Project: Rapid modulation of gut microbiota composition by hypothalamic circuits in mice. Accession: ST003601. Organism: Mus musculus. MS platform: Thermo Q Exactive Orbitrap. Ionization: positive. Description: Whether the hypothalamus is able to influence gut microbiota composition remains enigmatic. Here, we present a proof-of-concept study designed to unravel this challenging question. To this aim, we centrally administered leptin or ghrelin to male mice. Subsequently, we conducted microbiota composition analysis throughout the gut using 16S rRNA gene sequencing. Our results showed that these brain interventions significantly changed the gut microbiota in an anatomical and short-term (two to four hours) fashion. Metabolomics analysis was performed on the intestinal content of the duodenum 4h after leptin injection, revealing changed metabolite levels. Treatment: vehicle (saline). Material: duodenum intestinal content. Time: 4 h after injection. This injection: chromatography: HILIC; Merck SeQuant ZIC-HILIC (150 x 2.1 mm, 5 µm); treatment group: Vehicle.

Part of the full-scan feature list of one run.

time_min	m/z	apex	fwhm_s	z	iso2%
7.53	144.0654	2.2e5	26	-	-
7.53	136.0757	1.9e5	17	-	-
7.53	158.1539	1.5e5	16	-	-
7.53	226.1072	1.2e5	20	-	-
7.53	300.2012	7.2e4	65	-	-
7.53	228.1956	7.1e4	49	-	-
7.53	61.0414	5.6e4	33	-	-
7.58	118.0862	1.8e6	39	-	-
7.58	148.0426	1.6e6	46	-	-
7.58	330.2381	1.6e6	13	-	-
7.58	130.1590	1.6e6	36	-	-
7.58	427.2910	1.4e6	13	-	-
7.58	494.3601	7.7e5	10	-	-
7.58	72.0808	6.3e5	39	-	-
7.58	148.0967	6.2e5	23	-	-
7.58	73.0760	5.9e5	13	-	-
7.58	79.0291	5.8e5	56	-	-
7.58	549.3204	5.5e5	20	1	-
7.58	441.3066	5.4e5	16	-	-
7.58	218.1299	4.8e5	17	-	-
7.58	67.0418	4.5e5	43	-	-
7.58	124.0756	3.4e5	13	-	-
7.58	267.1447	3.3e5	13	-	-
7.58	514.3020	3.1e5	10	-	-
7.58	168.0653	2.7e5	20	-	-
7.58	86.0599	2.7e5	65	-	-
7.58	283.0866	2.6e5	20	-	-
7.58	171.1491	2.3e5	62	-	-
7.58	66.0340	2.1e5	82	-	-
7.58	85.0277	1.7e5	20	-	-
7.58	218.1528	1.6e5	20	-	-
7.58	215.1388	1.6e5	42	-	-
7.58	514.3595	1.5e5	20	1	-
7.58	318.2270	1.4e5	30	-	-
7.58	145.1334	1.3e5	62	-	-
7.58	529.2612	1.2e5	13	-	-
7.58	152.1070	1.1e5	52	-	-
7.58	143.0815	1.1e5	75	-	-
7.58	218.1214	1.1e5	13	-	-
7.58	226.1183	1.0e5	82	-	-
